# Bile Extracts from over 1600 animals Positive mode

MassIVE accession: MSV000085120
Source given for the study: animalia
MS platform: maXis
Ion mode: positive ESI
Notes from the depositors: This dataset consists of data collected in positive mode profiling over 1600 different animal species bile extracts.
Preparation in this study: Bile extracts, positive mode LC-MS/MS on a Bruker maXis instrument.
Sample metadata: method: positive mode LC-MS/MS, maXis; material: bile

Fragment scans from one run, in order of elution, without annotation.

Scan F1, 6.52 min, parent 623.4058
540.0070 (100), 341.2059 (58), 477.9896 (46), 184.0746 (44), 558.0145 (30), 455.9858 (25), 323.1958 (23), 475.9942 (20), 393.9748 (19), 415.9712 (18), 541.0114 (15), 413.9749 (15), 319.2240 (12), 342.2099 (12), 620.4227 (11), 331.9544 (10), 321.1824 (10), 323.2571 (10)

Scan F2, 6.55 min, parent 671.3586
373.1601 (100), 671.3561 (71), 184.0734 (32), 371.1589 (27), 374.1651 (26), 253.1990 (11), 341.2060 (9), 669.3522 (8), 669.4374 (8), 669.3978 (7), 299.1960 (7), 357.2006 (7), 351.2382 (7), 373.2256 (7), 352.2556 (6), 346.2620 (6), 215.1433 (6), 337.1799 (5)

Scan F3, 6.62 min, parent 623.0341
540.0070 (100), 623.0320 (88), 283.0169 (47), 558.0126 (36), 477.9893 (36), 341.3045 (33), 443.2531 (31), 393.9701 (27), 265.0078 (26), 475.9934 (25), 455.9866 (19), 331.9550 (13), 415.9782 (13), 184.0713 (13), 413.9784 (12), 541.0104 (12), 203.0546 (11), 461.2553 (10)

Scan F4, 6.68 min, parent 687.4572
323.1931 (100), 184.0735 (59), 324.1972 (26), 355.2202 (26), 321.2365 (19), 271.2080 (19), 391.0977 (14), 356.2255 (13), 685.4193 (11), 357.2210 (11), 629.3301 (10), 253.1964 (10), 185.0739 (9), 337.2282 (8), 685.3105 (7), 687.4490 (7), 371.1801 (7), 197.1336 (7)

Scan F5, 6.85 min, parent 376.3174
374.3717 (100), 376.3130 (13), 374.3036 (11), 187.1119 (10), 337.2124 (6), 184.0764 (6), 264.2702 (6), 145.0593 (6), 213.0937 (6), 346.2765 (5), 179.1403 (5), 135.1126 (5), 146.9867 (5), 134.1095 (5), 247.0954 (5), 186.9961 (5), 374.2701 (5), 208.9686 (5)

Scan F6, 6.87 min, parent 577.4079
397.3427 (100), 398.3477 (38), 184.0717 (23), 413.3776 (10), 399.3447 (7), 159.1200 (6), 395.3554 (6), 575.3629 (5), 347.1914 (4), 157.1046 (4), 575.4188 (4), 397.2613 (4), 415.3612 (4), 414.3796 (4), 379.3242 (4), 213.1595 (4), 173.1353 (3), 575.3049 (3)

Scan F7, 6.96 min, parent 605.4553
257.2256 (100), 258.2275 (19), 201.1619 (17), 303.2307 (15), 149.1341 (12), 175.1494 (8), 184.0739 (8), 147.1193 (7), 135.1181 (7), 187.1515 (6), 133.1018 (5), 285.2194 (5), 193.1245 (5), 163.1502 (5), 176.1509 (4), 161.1303 (4), 109.1036 (4), 123.1161 (3)

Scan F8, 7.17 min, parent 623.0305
623.0333 (100), 540.0061 (93), 477.9890 (49), 184.0731 (45), 558.0163 (40), 393.9700 (33), 455.9843 (30), 475.9916 (22), 413.9753 (18), 415.9719 (17), 331.9490 (16), 541.0150 (16), 351.9595 (13), 539.9087 (10), 353.9584 (8), 457.9915 (8), 558.9934 (7), 287.9484 (7)

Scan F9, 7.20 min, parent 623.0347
540.0048 (100), 623.0353 (91), 477.9839 (32), 184.0730 (31), 558.0151 (31), 455.9924 (21), 475.9951 (21), 393.9721 (17), 413.9890 (13), 415.9709 (13), 541.0032 (13), 331.9495 (12), 289.9385 (8), 395.9660 (8), 351.9593 (8), 478.9827 (7), 291.9399 (6), 559.0290 (6)

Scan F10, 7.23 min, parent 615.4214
615.4212 (100), 333.2388 (82), 334.2365 (27), 184.0689 (18), 203.0415 (9), 613.3871 (9), 299.2028 (8), 187.1065 (8), 253.1967 (7), 313.1646 (6), 317.2060 (6), 335.2499 (6), 301.2034 (6), 185.1322 (6), 251.1848 (6), 332.1968 (5), 302.2187 (5), 613.3307 (5)

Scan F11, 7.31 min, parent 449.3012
449.3000 (100), 133.1034 (8), 447.3133 (7), 184.0781 (7), 135.1143 (5), 417.2909 (5), 362.2493 (5), 220.1243 (5), 447.3537 (5), 193.1279 (5), 345.2293 (4), 222.1443 (4), 168.1275 (4), 202.1333 (4), 173.1311 (4), 185.0738 (4), 411.3669 (4), 192.0960 (4)

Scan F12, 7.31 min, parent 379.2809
379.2781 (100), 184.0729 (19), 377.2387 (11), 185.0820 (10), 307.3085 (10), 173.1311 (8), 265.1536 (7), 208.2092 (7), 183.1452 (7), 239.1886 (6), 159.1191 (6), 377.2983 (6), 111.0969 (6), 236.2340 (6), 224.0770 (6), 337.2490 (6), 109.1027 (5), 170.1669 (5)
